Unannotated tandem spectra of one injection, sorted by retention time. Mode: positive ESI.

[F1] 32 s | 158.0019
MAJOR, >15%: 125.0013; 106.9910; 97.0067 | MINOR, <15%: 148.0171; 130.0066; 78.9965

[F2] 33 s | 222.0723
MAJOR, >15%: 222.0723; 199.0564; 181.0460; 173.0047 | MINOR, <15%: 216.9745; 207.9720; 204.0620; 198.9678; 198.9284; 196.9707; 193.9752; 187.9652; 186.9678; 180.9588; 174.9821; 157.0095; 154.9942; 84.9592

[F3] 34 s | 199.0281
MAJOR, >15%: 176.0123; 158.0019; 125.0017; 106.9912; 97.0070 | MINOR, <15%: 148.0174

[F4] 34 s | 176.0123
MAJOR, >15%: 176.0122; 158.0018; 125.0016; 106.9912; 97.0070 | MINOR, <15%: 148.0174

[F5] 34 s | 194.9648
MAJOR, >15%: 194.9633; 171.9577; 153.9476; 136.0467; 130.0160; 109.9580 | MINOR, <15%: 177.0903; 149.0314; 148.0269; 135.0432; 131.0195; 127.9685; 102.0211; 89.0592

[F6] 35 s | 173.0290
MAJOR, >15%: 150.0133; 122.0185 | MINOR, <15%: 173.0291; 132.0027; 99.0027

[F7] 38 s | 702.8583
MAJOR, >15%: 362.9240; 226.9501; 158.9631; 90.9760 | MINOR, <15%: 430.9110; 294.9369

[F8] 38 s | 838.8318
MAJOR, >15%: 430.9112; 362.9242; 226.9502; 158.9631; 90.9761 | MINOR, <15%: 498.8974; 294.9366

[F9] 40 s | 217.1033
MAJOR, >15%: 90.9760; 80.9474 | MINOR, <15%: 174.9878

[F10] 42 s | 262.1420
MAJOR, >15%: 262.1421 | MINOR, <15%: 244.1323; 244.1030; 239.0280; 221.0174; 202.0848; 179.0249; 172.9873; 161.0144; 154.9769

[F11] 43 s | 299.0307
MAJOR, >15%: 239.0279; 232.9904; 221.0175; 214.9798; 179.0249; 172.9873; 161.0145; 154.9768; 80.9475 | MINOR, <15%: 262.0437

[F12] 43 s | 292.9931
MAJOR, >15%: 232.9904; 214.9798; 172.9874; 154.9769 | MINOR, <15%: 256.0062; 136.9658; 80.9475

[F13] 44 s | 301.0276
MAJOR, >15%: 241.0249; 234.9874; 223.0145; 216.9767; 181.0219; 174.9843; 163.0119; 156.9740; 82.9445; 80.9475 | MINOR, <15%: 264.0414; 239.0281; 232.9910; 221.0182; 179.0249; 172.9868; 154.9769; 126.8945

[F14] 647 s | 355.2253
MAJOR, >15%: 355.2278; 243.1008 | MINOR, <15%: 184.0879; 130.9763

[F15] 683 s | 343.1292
MAJOR, >15%: 343.1304 | MINOR, <15%: 313.1599; 302.1430; 283.1495; 243.0977; 215.1413; 171.1165; 143.0091; 123.1160; 123.0802; 121.1003; 119.0851; 101.0958; 98.9837; 95.0849; 95.0487; 83.0851; 81.0695

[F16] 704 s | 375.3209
MAJOR, >15%: 375.3210 | MINOR, <15%: 345.1876; 315.1762; 265.1579; 239.1410; 224.9412; 169.1010; 161.1324; 137.1319; 133.1005; 123.1160; 121.1008; 119.0855; 111.1161; 109.1004; 109.0639; 95.0849; 81.0696

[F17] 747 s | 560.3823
MAJOR, >15%: 517.3405; 391.2006; 265.0607 | MINOR, <15%: 85.1007

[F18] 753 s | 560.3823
MAJOR, >15%: 517.3405; 391.2005; 265.0606 | MINOR, <15%: 85.1007

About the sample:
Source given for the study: environmental samples
Acquired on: Q Exactive
Preparation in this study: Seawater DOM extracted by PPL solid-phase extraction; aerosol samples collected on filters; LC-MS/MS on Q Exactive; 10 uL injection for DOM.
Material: sea spray aerosol
Setting: BEAST 2018 mesocosm experiment
Time: time point A
Bloom: 2
Project: Non-targted MS/MS of Seaspray Aerosols amd DOM from BEAST 2018 experiment
Keywords: DOM, Seaspray, Aerosol
Repository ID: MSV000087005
